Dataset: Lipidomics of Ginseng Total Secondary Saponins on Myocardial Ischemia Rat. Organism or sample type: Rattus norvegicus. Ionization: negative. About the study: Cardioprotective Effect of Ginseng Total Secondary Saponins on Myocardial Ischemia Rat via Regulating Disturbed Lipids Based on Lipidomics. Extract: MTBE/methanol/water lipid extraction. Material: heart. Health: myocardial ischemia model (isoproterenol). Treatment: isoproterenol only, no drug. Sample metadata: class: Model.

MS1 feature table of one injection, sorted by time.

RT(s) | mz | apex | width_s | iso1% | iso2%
558 | 974.646 | 9.1e3 | 7 | 45 | -
558 | 1000.661 | 5.5e3 | 4 | - | -
558 | 466.299 | 3.6e3 | 4 | - | -
559 | 536.260 | 5.7e3 | 7 | - | -
559 | 495.289 | 5.6e3 | 5 | - | -
559 | 939.641 | 4.4e3 | 12 | - | -
559 | 451.786 | 4.2e3 | 4 | - | -
559 | 535.244 | 2.7e3 | 7 | - | -
560 | 538.315 | 9.9e3 | 7 | - | -
560 | 993.541 | 9.3e3 | 5 | 59 | -
560 | 1129.788 | 5.0e3 | 8 | 63 | -
560 | 509.242 | 2.8e3 | 7 | - | -
561 | 655.245 | 7.8e3 | 9 | 22 | -
561 | 723.233 | 4.3e3 | 8 | - | -
561 | 1008.632 | 4.2e3 | 4 | - | -
561 | 918.493 | 2.7e3 | 13 | - | -
561 | 806.414 | 2.0e3 | 11 | - | -
562 | 958.616 | 4.0e3 | 7 | 53 | -
562 | 624.327 | 2.0e3 | 7 | - | -
562 | 849.564 | 1.5e3 | 16 | - | -
563 | 574.313 | 6.3e3 | 5 | - | -
564 | 805.409 | 3.8e3 | 15 | - | -
564 | 792.494 | 1.5e3 | 8 | - | -
564 | 919.499 | 1.4e3 | 8 | - | -
566 | 568.351 | 8.7e2 | 4 | - | -
567 | 838.594 | 1.7e3 | 36 | - | -
568 | 554.384 | 7.6e3 | 7 | 37 | -
570 | 730.408 | 3.6e3 | 4 | - | -
570 | 477.299 | 2.8e3 | 4 | - | -
571 | 473.283 | 4.1e3 | 7 | - | -
572 | 466.329 | 4.7e3 | 3 | - | -
573 | 534.318 | 3.2e3 | 5 | - | -
573 | 950.674 | 2.0e3 | 22 | - | -
575 | 564.332 | 1.4e3 | 8 | - | -
576 | 650.366 | 4.0e3 | 5 | - | -
576 | 623.238 | 3.0e3 | 49 | - | -
576 | 588.331 | 2.4e3 | 30 | - | -
578 | 530.303 | 2.7e3 | 8 | - | -
581 | 562.314 | 4.5e3 | 7 | - | -
581 | 905.579 | 1.2e3 | 13 | - | -
582 | 603.271 | 1.8e3 | 26 | - | -
583 | 540.332 | 1.6e3 | 10 | - | -
585 | 724.441 | 3.9e3 | 8 | - | -
585 | 500.279 | 3.4e3 | 22 | - | -
585 | 939.644 | 2.8e3 | 7 | - | -
586 | 827.562 | 4.7e3 | 10 | - | -
586 | 828.555 | 3.2e3 | 11 | - | -
587 | 465.299 | 3.1e3 | 4 | - | -
590 | 566.347 | 1.7e3 | 5 | - | -
595 | 728.392 | 3.4e3 | 5 | - | -
596 | 950.676 | 2.1e3 | 25 | - | -
597 | 712.440 | 3.3e3 | 4 | - | -
599 | 740.472 | 1.5e3 | 10 | - | -
601 | 712.397 | 7.7e3 | 5 | 56 | -
602 | 681.296 | 3.0e3 | 3 | - | -
602 | 664.382 | 2.8e3 | 5 | - | -
602 | 603.271 | 1.5e3 | 31 | - | -
602 | 480.310 | 1.4e3 | 8 | - | -
603 | 596.394 | 1.1e4 | 7 | 26 | -
607 | 568.363 | 3.6e3 | 30 | - | -
608 | 508.342 | 8.6e3 | 5 | - | -
608 | 588.332 | 2.5e3 | 7 | - | -
608 | 805.411 | 1.9e3 | 16 | - | -
609 | 622.409 | 3.9e3 | 5 | - | -
611 | 661.276 | 2.0e3 | 35 | - | -
614 | 854.581 | 8.0e3 | 8 | 25 | -
614 | 534.357 | 5.8e3 | 5 | - | -
614 | 714.478 | 4.0e3 | 8 | - | -
615 | 566.347 | 1.4e3 | 14 | - | -
616 | 465.305 | 7.7e3 | 5 | 36 | -
616 | 742.500 | 1.8e3 | 10 | - | -
619 | 826.391 | 9.4e3 | 4 | - | -
619 | 748.374 | 7.7e3 | 4 | - | -
620 | 766.384 | 6.4e3 | 7 | 42 | -
621 | 844.401 | 9.1e3 | 5 | 30 | -
621 | 793.403 | 6.6e3 | 7 | - | -
621 | 730.408 | 4.8e3 | 9 | - | -
623 | 588.331 | 2.3e3 | 20 | - | -
625 | 774.434 | 6.0e3 | 5 | - | -
625 | 838.595 | 2.1e3 | 12 | - | -
626 | 724.507 | 7.7e3 | 5 | - | -
627 | 457.298 | 9.5e3 | 3 | - | -
627 | 966.664 | 4.9e3 | 7 | - | -
627 | 791.491 | 4.2e3 | 8 | - | -
627 | 939.643 | 4.2e3 | 5 | - | -
630 | 524.278 | 3.8e3 | 10 | - | -
632 | 921.492 | 2.7e3 | 14 | - | -
635 | 758.438 | 1.1e4 | 4 | - | -
635 | 745.451 | 1.1e4 | 4 | - | -
635 | 744.645 | 6.9e3 | 5 | 49 | -
635 | 992.602 | 6.1e3 | 6 | - | -
635 | 744.164 | 5.6e3 | 4 | 123 | -
635 | 744.184 | 5.6e3 | 5 | 109 | -
635 | 745.268 | 5.3e3 | 4 | - | -
635 | 744.124 | 5.3e3 | 4 | 112 | -
635 | 744.713 | 5.1e3 | 5 | 55 | -
635 | 744.177 | 4.9e3 | 4 | 106 | -
635 | 744.170 | 4.8e3 | 4 | 141 | -
635 | 744.705 | 4.8e3 | 4 | 58 | -
635 | 745.282 | 4.7e3 | 3 | - | -
635 | 744.719 | 4.7e3 | 4 | - | -
635 | 744.733 | 4.6e3 | 5 | 80 | -
635 | 744.130 | 4.6e3 | 4 | 145 | -
635 | 744.083 | 4.6e3 | 3 | 65 | -
635 | 744.739 | 4.6e3 | 5 | 87 | -
635 | 744.779 | 4.5e3 | 3 | 69 | -
635 | 744.144 | 4.5e3 | 5 | 128 | -
635 | 744.752 | 4.4e3 | 5 | 68 | -
635 | 744.760 | 4.3e3 | 5 | 75 | -
635 | 744.799 | 4.3e3 | 3 | 83 | -
635 | 744.745 | 4.1e3 | 3 | 73 | -
635 | 744.813 | 4.1e3 | 4 | 82 | -
635 | 744.104 | 4.0e3 | 5 | - | -
635 | 744.792 | 3.9e3 | 4 | 90 | -
635 | 744.819 | 3.9e3 | 4 | 87 | -
635 | 744.806 | 3.8e3 | 5 | 132 | -
635 | 744.839 | 3.8e3 | 4 | 95 | -
635 | 744.772 | 3.8e3 | 4 | 89 | -
635 | 744.833 | 3.7e3 | 5 | 96 | -
635 | 745.556 | 3.7e3 | 4 | - | -
635 | 743.990 | 3.7e3 | 3 | - | -
635 | 744.043 | 3.6e3 | 4 | - | -
635 | 745.000 | 3.4e3 | 4 | 200 | -
635 | 744.077 | 3.4e3 | 4 | - | -
635 | 744.826 | 3.3e3 | 4 | 108 | -
635 | 744.097 | 3.3e3 | 4 | - | -
635 | 744.867 | 3.3e3 | 4 | 86 | -
635 | 744.859 | 3.2e3 | 4 | - | -
635 | 744.873 | 3.2e3 | 3 | 88 | -
635 | 744.051 | 3.2e3 | 5 | - | -
635 | 744.986 | 3.1e3 | 3 | 207 | -
635 | 744.070 | 3.1e3 | 4 | - | -
635 | 744.853 | 3.0e3 | 4 | - | -
635 | 743.940 | 3.0e3 | 4 | - | -
635 | 745.013 | 2.7e3 | 6 | - | -
635 | 743.900 | 2.7e3 | 3 | - | -
635 | 744.010 | 2.7e3 | 4 | - | -
635 | 743.977 | 2.3e3 | 4 | - | -
635 | 745.027 | 2.3e3 | 4 | - | -
635 | 745.699 | 2.3e3 | 4 | - | -
635 | 743.838 | 1.6e3 | 4 | - | -
635 | 743.614 | 1.5e3 | 6 | 156 | -
636 | 955.661 | 6.2e3 | 4 | - | -
636 | 744.157 | 4.4e3 | 4 | 133 | -
636 | 744.117 | 3.5e3 | 4 | - | -
636 | 744.091 | 3.2e3 | 4 | - | -
636 | 743.694 | 1.8e3 | 4 | - | -
636 | 743.848 | 1.7e3 | 4 | - | -
642 | 971.509 | 7.8e3 | 11 | 56 | -
644 | 828.571 | 2.4e3 | 17 | - | -
646 | 759.444 | 2.5e3 | 5 | - | -
647 | 897.492 | 4.5e3 | 15 | - | -
647 | 791.491 | 4.3e3 | 12 | - | -
649 | 947.509 | 9.6e3 | 10 | 63 | -
649 | 924.455 | 2.6e3 | 13 | - | -
649 | 623.237 | 2.0e3 | 5 | - | -
651 | 949.673 | 3.5e3 | 49 | - | -
651 | 923.768 | 1.1e3 | 12 | - | -
652 | 1081.467 | 3.5e3 | 14 | 65 | -
652 | 923.564 | 2.0e3 | 10 | - | -
652 | 923.406 | 1.6e3 | 11 | - | -
652 | 924.394 | 1.2e3 | 9 | - | -
653 | 923.451 | 4.4e3 | 13 | - | -
653 | 650.441 | 3.4e3 | 4 | - | -
653 | 961.463 | 2.9e3 | 8 | - | -
653 | 1003.449 | 1.9e3 | 7 | - | -
653 | 923.595 | 1.6e3 | 12 | - | -
654 | 947.489 | 5.4e3 | 9 | - | -
656 | 588.331 | 2.5e3 | 14 | - | -
656 | 713.400 | 1.0e3 | 8 | - | -
657 | 562.389 | 4.9e3 | 5 | - | -
658 | 967.667 | 2.5e3 | 19 | - | -
658 | 838.594 | 2.2e3 | 7 | - | -
659 | 949.523 | 5.6e3 | 10 | - | -
659 | 918.496 | 2.3e3 | 9 | - | -
660 | 973.525 | 3.4e3 | 8 | - | -
660 | 661.276 | 1.9e3 | 10 | - | -
661 | 772.455 | 8.0e3 | 5 | 58 | -
661 | 762.426 | 6.5e3 | 4 | - | -
661 | 726.449 | 4.4e3 | 4 | - | -
661 | 500.279 | 1.5e3 | 15 | - | -
663 | 921.492 | 4.0e3 | 5 | 42 | -
663 | 950.527 | 3.5e3 | 10 | - | -
663 | 929.474 | 2.7e3 | 9 | - | -
664 | 611.381 | 4.7e3 | 3 | - | -
664 | 899.507 | 2.7e3 | 11 | - | -
670 | 971.508 | 5.1e3 | 7 | 62 | -
670 | 838.595 | 2.9e3 | 11 | - | -
673 | 570.347 | 5.9e3 | 4 | - | -
673 | 791.491 | 5.3e3 | 11 | - | -
673 | 897.491 | 3.9e3 | 8 | - | -
673 | 904.575 | 2.9e3 | 16 | - | -
673 | 762.514 | 1.5e3 | 10 | - | -
676 | 933.468 | 3.0e3 | 5 | - | -
676 | 951.538 | 2.3e3 | 13 | - | -
677 | 862.487 | 1.1e4 | 5 | - | -
677 | 879.478 | 1.0e4 | 7 | 53 | -
677 | 714.413 | 6.1e3 | 5 | 47 | -
677 | 930.474 | 3.4e3 | 4 | - | -
677 | 852.458 | 3.3e3 | 4 | 73 | -
677 | 811.455 | 2.7e3 | 4 | - | -
678 | 947.509 | 6.3e3 | 8 | 56 | 75
678 | 1081.467 | 3.2e3 | 5 | - | -
678 | 859.451 | 2.2e3 | 10 | - | -
678 | 736.481 | 1.6e3 | 10 | - | -
679 | 792.494 | 2.2e3 | 25 | - | -
680 | 923.541 | 2.0e3 | 10 | - | -
680 | 923.398 | 1.3e3 | 5 | - | -
680 | 923.660 | 1.2e3 | 8 | - | -
680 | 717.478 | 1.1e3 | 10 | - | -
681 | 826.538 | 3.2e3 | 7 | - | -
681 | 713.442 | 9.9e2 | 4 | - | -
681 | 713.453 | 9.0e2 | 12 | - | -
682 | 918.493 | 6.1e3 | 25 | - | -
682 | 864.790 | 1.7e3 | 7 | - | -
682 | 862.782 | 1.4e3 | 10 | 162 | -
682 | 862.524 | 1.3e3 | 12 | - | -
683 | 800.486 | 1.1e4 | 4 | 50 | -
683 | 1089.431 | 3.9e3 | 29 | - | -
683 | 890.482 | 3.2e3 | 12 | - | -
683 | 863.701 | 2.9e3 | 15 | 61 | -
683 | 862.473 | 2.6e3 | 15 | 60 | -
683 | 971.449 | 2.4e3 | 9 | - | -
683 | 806.413 | 2.3e3 | 38 | - | -
683 | 863.910 | 2.2e3 | 13 | 87 | -
683 | 863.128 | 2.0e3 | 17 | 79 | -
683 | 864.734 | 2.0e3 | 16 | - | -
683 | 862.988 | 1.9e3 | 13 | 196 | -
683 | 864.161 | 1.7e3 | 13 | 124 | -
683 | 864.054 | 1.7e3 | 10 | 175 | -
683 | 862.931 | 1.5e3 | 8 | 211 | -
683 | 864.080 | 1.3e3 | 25 | - | -
683 | 442.740 | 7.9e2 | 8 | - | -
684 | 864.553 | 5.4e3 | 15 | - | -
684 | 864.589 | 3.9e3 | 16 | 39 | -
684 | 863.683 | 3.5e3 | 15 | 60 | -
684 | 863.711 | 3.2e3 | 16 | 56 | -
684 | 863.747 | 3.1e3 | 16 | 71 | -
684 | 864.607 | 3.1e3 | 17 | 36 | -
684 | 863.765 | 2.9e3 | 16 | 81 | -
684 | 863.809 | 2.8e3 | 12 | 60 | -
684 | 864.662 | 2.7e3 | 14 | - | -
684 | 864.653 | 2.4e3 | 16 | - | -
684 | 863.774 | 2.3e3 | 16 | 87 | -
684 | 863.142 | 2.2e3 | 16 | 62 | -
684 | 863.874 | 2.2e3 | 17 | 80 | -
684 | 863.893 | 2.1e3 | 13 | 95 | -
684 | 863.801 | 2.0e3 | 16 | 105 | -
684 | 863.856 | 2.0e3 | 19 | 83 | -
684 | 864.090 | 1.8e3 | 15 | 190 | -
684 | 864.743 | 1.8e3 | 15 | - | -
684 | 863.100 | 1.8e3 | 16 | - | -
684 | 864.026 | 1.8e3 | 13 | 127 | -
684 | 862.895 | 1.7e3 | 22 | 151 | -
684 | 864.804 | 1.6e3 | 15 | 94 | -
684 | 864.869 | 1.5e3 | 12 | 92 | -
684 | 862.955 | 1.4e3 | 15 | 232 | -
684 | 862.539 | 1.2e3 | 11 | 118 | -
684 | 864.924 | 1.2e3 | 8 | - | -
684 | 864.895 | 9.6e2 | 13 | - | -
686 | 901.440 | 7.8e3 | 19 | - | -
686 | 864.526 | 6.7e3 | 16 | 27 | -
686 | 948.462 | 6.2e3 | 17 | 42 | -
686 | 505.332 | 6.0e3 | 7 | - | -
686 | 865.457 | 3.3e3 | 10 | 70 | -
686 | 863.719 | 3.1e3 | 15 | 58 | -
686 | 863.737 | 2.9e3 | 16 | 68 | -
686 | 863.755 | 2.7e3 | 15 | 78 | -
686 | 863.782 | 2.5e3 | 12 | 81 | -
686 | 863.792 | 2.4e3 | 16 | 70 | -
686 | 863.217 | 2.4e3 | 15 | 111 | -
686 | 864.338 | 2.2e3 | 16 | 97 | -
686 | 863.936 | 2.0e3 | 13 | 116 | -
686 | 863.017 | 2.0e3 | 11 | 243 | -
686 | 864.043 | 1.9e3 | 11 | 149 | -
686 | 864.795 | 1.9e3 | 13 | - | -
686 | 864.839 | 1.8e3 | 9 | - | -
686 | 864.133 | 1.8e3 | 16 | 125 | -
686 | 863.882 | 1.8e3 | 10 | 88 | -
686 | 863.046 | 1.7e3 | 11 | - | -
686 | 863.002 | 1.7e3 | 14 | - | -
686 | 864.971 | 1.7e3 | 10 | 90 | -
686 | 864.017 | 1.6e3 | 15 | 184 | -
686 | 866.459 | 1.6e3 | 8 | - | -
686 | 864.252 | 1.5e3 | 12 | 146 | -
686 | 864.994 | 1.5e3 | 11 | 115 | -
686 | 901.521 | 1.4e3 | 12 | - | -
686 | 864.179 | 1.3e3 | 10 | 163 | -
686 | 862.687 | 1.1e3 | 8 | 139 | -
686 | 862.423 | 1.1e3 | 11 | 131 | -
686 | 862.831 | 9.7e2 | 8 | 201 | -
687 | 863.422 | 8.3e3 | 17 | 42 | 27
687 | 655.158 | 6.5e3 | 3 | - | -
687 | 889.478 | 5.3e3 | 11 | - | -
687 | 865.468 | 4.8e3 | 5 | - | -
687 | 949.521 | 4.5e3 | 7 | - | -
687 | 863.846 | 2.1e3 | 15 | 137 | -
687 | 864.065 | 1.6e3 | 16 | 225 | -
687 | 864.878 | 1.4e3 | 14 | 117 | -
687 | 862.856 | 1.2e3 | 13 | 174 | -
687 | 862.574 | 1.2e3 | 7 | 99 | -
687 | 864.931 | 1.2e3 | 12 | - | -
687 | 432.255 | 1.1e3 | 9 | - | -
687 | 431.726 | 8.6e2 | 9 | - | -
688 | 863.629 | 4.5e3 | 17 | 63 | -
688 | 805.410 | 4.1e3 | 25 | - | -
688 | 864.400 | 3.2e3 | 14 | - | -
688 | 863.819 | 2.1e3 | 16 | 80 | -
688 | 863.153 | 1.9e3 | 10 | 71 | -
688 | 863.864 | 1.7e3 | 14 | 152 | -
688 | 885.432 | 1.7e3 | 13 | - | -
688 | 863.059 | 1.6e3 | 19 | - | -
688 | 864.959 | 1.5e3 | 9 | - | -
688 | 856.583 | 1.3e3 | 11 | - | -
688 | 862.737 | 1.2e3 | 9 | 155 | -
688 | 885.400 | 1.1e3 | 4 | - | -
688 | 862.604 | 9.9e2 | 8 | 152 | -
689 | 432.745 | 5.2e3 | 19 | - | -
689 | 909.489 | 2.2e3 | 5 | - | -
689 | 919.497 | 2.2e3 | 27 | - | -
689 | 864.697 | 1.9e3 | 12 | - | -
689 | 863.999 | 1.7e3 | 19 | - | -
689 | 864.098 | 1.5e3 | 12 | - | -
689 | 864.778 | 1.5e3 | 21 | 59 | -
689 | 853.530 | 1.2e3 | 8 | - | -
689 | 862.648 | 1.1e3 | 7 | 107 | -
690 | 863.191 | 2.3e3 | 16 | - | -
690 | 863.172 | 2.1e3 | 15 | - | -
690 | 945.419 | 1.3e3 | 17 | - | -
690 | 600.389 | 1.3e3 | 4 | - | -
690 | 865.176 | 1.0e3 | 10 | - | -
690 | 861.813 | 8.6e2 | 8 | - | -
691 | 442.733 | 4.8e3 | 19 | - | -
691 | 902.444 | 3.6e3 | 20 | - | -
691 | 888.470 | 2.5e3 | 21 | - | -
691 | 863.828 | 2.1e3 | 14 | - | -
691 | 862.711 | 1.1e3 | 13 | - | -
692 | 927.538 | 7.1e3 | 12 | 47 | -
692 | 943.426 | 3.3e3 | 28 | - | -
692 | 865.444 | 3.2e3 | 9 | - | -
692 | 970.447 | 3.1e3 | 22 | - | -
692 | 863.287 | 2.5e3 | 8 | - | -
692 | 862.882 | 1.6e3 | 19 | - | -
692 | 862.784 | 9.1e2 | 13 | - | -
692 | 862.174 | 8.4e2 | 5 | 129 | -
693 | 885.492 | 4.6e3 | 7 | - | -
693 | 424.734 | 3.0e3 | 5 | - | -
693 | 950.525 | 2.3e3 | 9 | - | -
693 | 862.613 | 1.4e3 | 8 | - | -
693 | 866.557 | 1.3e3 | 8 | - | -
693 | 432.234 | 1.2e3 | 17 | - | -
693 | 885.513 | 1.0e3 | 10 | - | -
693 | 865.629 | 8.5e2 | 17 | - | -
694 | 593.406 | 6.8e3 | 4 | - | -
694 | 828.516 | 6.1e3 | 4 | - | -
694 | 899.506 | 4.8e3 | 8 | 54 | -
694 | 1012.418 | 1.4e3 | 10 | - | -
694 | 864.842 | 9.4e2 | 8 | - | -
694 | 817.470 | 9.0e2 | 8 | - | -
695 | 871.450 | 1.2e4 | 11 | 46 | -
695 | 601.374 | 4.3e3 | 4 | - | -
695 | 767.487 | 3.9e3 | 8 | - | -
695 | 832.463 | 2.0e3 | 7 | - | -
695 | 953.555 | 1.5e3 | 8 | - | -
695 | 924.454 | 1.3e3 | 8 | - | -
696 | 814.502 | 9.3e3 | 4 | 50 | -
696 | 913.502 | 8.2e3 | 10 | - | -
696 | 768.496 | 4.5e3 | 8 | - | -
696 | 580.339 | 3.8e3 | 4 | - | -
696 | 939.438 | 3.8e3 | 9 | - | -
696 | 909.467 | 1.9e3 | 26 | - | -
698 | 863.443 | 1.0e4 | 7 | - | -
698 | 904.574 | 2.9e3 | 9 | - | -
698 | 855.502 | 2.7e3 | 5 | - | -
698 | 862.496 | 9.1e2 | 7 | - | -
699 | 905.519 | 5.6e3 | 7 | 58 | -
699 | 736.480 | 1.8e3 | 9 | - | -
699 | 875.463 | 1.7e3 | 7 | - | -
702 | 573.379 | 5.8e3 | 3 | - | -
702 | 574.451 | 5.7e3 | 4 | - | -
702 | 627.408 | 3.4e3 | 17 | - | -
702 | 600.389 | 3.3e3 | 11 | - | -
702 | 426.788 | 3.1e3 | 7 | - | -
703 | 738.508 | 1.1e4 | 8 | 49 | -
703 | 719.535 | 4.9e3 | 5 | - | -
703 | 618.477 | 3.3e3 | 6 | - | -
703 | 1011.415 | 1.5e3 | 19 | - | -
704 | 830.498 | 1.1e4 | 5 | 67 | -
704 | 529.371 | 7.4e3 | 6 | - | -
704 | 479.357 | 6.5e3 | 7 | - | -
704 | 947.504 | 6.0e3 | 6 | - | -
704 | 925.497 | 4.7e3 | 5 | - | -
704 | 1003.691 | 3.3e3 | 9 | - | -
704 | 831.458 | 3.2e3 | 7 | - | -
704 | 1015.491 | 1.2e3 | 6 | - | -
705 | 911.484 | 1.1e4 | 6 | - | -
705 | 837.469 | 9.7e3 | 4 | 31 | -
705 | 916.709 | 8.9e3 | 5 | - | -
705 | 949.670 | 8.8e3 | 10 | 49 | -
705 | 431.747 | 8.5e3 | 6 | 35 | -
